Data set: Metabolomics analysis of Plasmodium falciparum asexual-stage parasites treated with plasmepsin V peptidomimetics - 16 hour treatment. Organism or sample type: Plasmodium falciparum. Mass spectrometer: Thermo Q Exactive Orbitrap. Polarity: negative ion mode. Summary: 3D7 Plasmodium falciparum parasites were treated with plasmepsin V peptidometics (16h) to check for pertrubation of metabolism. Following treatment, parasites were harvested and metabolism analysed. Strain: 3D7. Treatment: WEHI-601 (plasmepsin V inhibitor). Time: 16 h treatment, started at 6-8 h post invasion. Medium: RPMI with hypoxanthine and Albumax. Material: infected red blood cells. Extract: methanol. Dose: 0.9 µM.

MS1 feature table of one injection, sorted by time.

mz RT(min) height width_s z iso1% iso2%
367.003 22.69 6.9e4 19 - - -
264.952 22.86 1.4e5 174 - - -
284.860 22.98 6.4e4 56 - - -
332.843 22.98 5.9e4 62 - - -
326.843 23.07 6.2e4 69 - - -
221.898 23.12 6.1e4 63 - - -
282.870 23.13 8.5e4 66 - - -
226.896 23.17 2.3e5 111 - - -
292.869 23.25 7.8e4 69 - - -
267.872 23.32 9.2e4 60 - - -
275.855 23.32 6.1e4 63 - - -
382.818 23.43 7.1e4 67 - - -
249.884 23.46 2.5e5 68 - - -
299.858 23.48 1.6e5 65 - - -
288.866 23.56 6.2e4 70 1 21 -
349.832 23.60 7.0e4 58 - - -
338.840 23.67 7.6e4 65 - - -
316.846 23.67 6.5e4 65 - - -
94.993 23.77 6.9e4 116 - - -
335.917 23.96 1.0e5 38 - - -
271.082 24.01 6.2e4 29 - - -
347.216 24.03 1.1e5 19 1 16 -
294.949 24.03 8.9e4 36 - - -
309.030 24.03 7.6e4 31 - - -
131.083 24.04 3.2e5 23 1 6 -
174.101 24.06 6.4e4 23 - - -
428.957 24.06 5.5e4 34 - - -
385.163 24.08 1.7e5 19 1 17 -
195.086 24.08 1.1e5 26 - - -
295.034 24.08 1.1e5 31 1 10 -
441.121 24.08 1.1e5 21 - - -
514.327 24.08 8.3e4 22 1 28 -
303.030 24.10 2.6e5 30 1 9 -
347.020 24.10 7.5e4 29 - - -
364.987 24.10 7.2e4 32 1 9 -
377.908 24.10 6.3e4 39 - - -
376.998 24.13 8.1e4 33 - - -
329.009 24.16 6.8e4 30 - - -
94.993 24.61 7.3e4 35 - - -
168.961 24.71 1.1e5 225 - - -
292.869 24.73 5.9e4 147 - - -
275.855 24.82 6.3e4 147 - - -
94.993 25.07 7.0e4 39 - - -
267.872 25.23 8.3e4 167 - - -
284.860 25.42 5.8e4 134 - - -
222.930 26.05 1.1e5 175 - - -
231.884 26.07 6.7e4 160 - - -
134.961 26.19 1.7e5 416 - - -
336.842 26.52 5.6e4 129 - - -
234.909 26.59 5.5e4 159 - - -
221.898 26.60 7.3e4 162 - - -
366.819 26.66 8.7e4 131 - - -
390.814 26.71 7.0e4 159 - - -
449.779 26.71 5.8e4 77 - - -
266.872 26.72 3.1e5 156 - - -
258.882 26.76 7.8e4 148 - - -
329.835 26.76 5.7e4 98 - - -
429.782 26.78 5.5e4 110 - - -
290.867 26.79 2.3e5 172 - - -
399.805 26.79 1.0e5 117 - - -
288.866 26.86 1.1e5 128 - - -
316.846 26.86 9.9e4 153 - - -
338.840 26.90 1.3e5 146 - - -
208.929 26.91 8.6e4 182 - - -
299.858 27.00 2.8e5 151 - - -
349.832 27.00 1.2e5 110 - - -
199.910 27.02 8.5e4 62 - - -
291.869 27.02 7.1e4 79 2 26 -
330.858 27.03 6.5e4 169 - - -
382.817 27.07 1.3e5 31 - - -
332.844 27.08 1.6e5 22 - - -
208.916 27.08 1.0e5 56 - - -
241.895 27.08 6.5e4 67 2 22 -
402.814 27.10 6.3e4 11 - - -
432.791 27.10 5.7e4 28 - - -
282.870 27.12 2.8e5 15 1 8 11
352.840 27.14 1.3e5 9 - - -
452.787 27.14 6.3e4 11 1 19 -
435.800 27.14 5.7e4 9 - - -
302.866 27.15 2.4e5 12 1 10 11
296.884 27.15 1.3e5 14 - - -
252.892 27.17 3.4e5 11 - - -
322.862 27.17 2.1e5 14 1 3 -
335.852 27.17 1.7e5 10 - - -
385.826 27.17 1.2e5 8 - - -
405.822 27.17 8.5e4 7 1 23 17
355.849 27.21 1.4e5 8 - - -
458.804 27.21 7.2e4 7 - - -
438.808 27.21 6.2e4 7 - - -
285.878 27.22 3.3e5 10 1 5 7
305.875 27.22 2.4e5 10 1 5 10
338.861 27.22 2.2e5 9 1 7 -
202.919 27.22 1.9e5 12 - - -
388.834 27.22 1.8e5 11 1 9 -
362.854 27.22 1.3e5 11 - - -
428.827 27.22 9.2e4 10 - - -
408.831 27.24 8.6e4 7 - - -
441.817 27.24 8.2e4 9 1 14 -
491.790 27.24 5.8e4 7 - - -
358.857 27.26 1.6e5 9 1 10 8
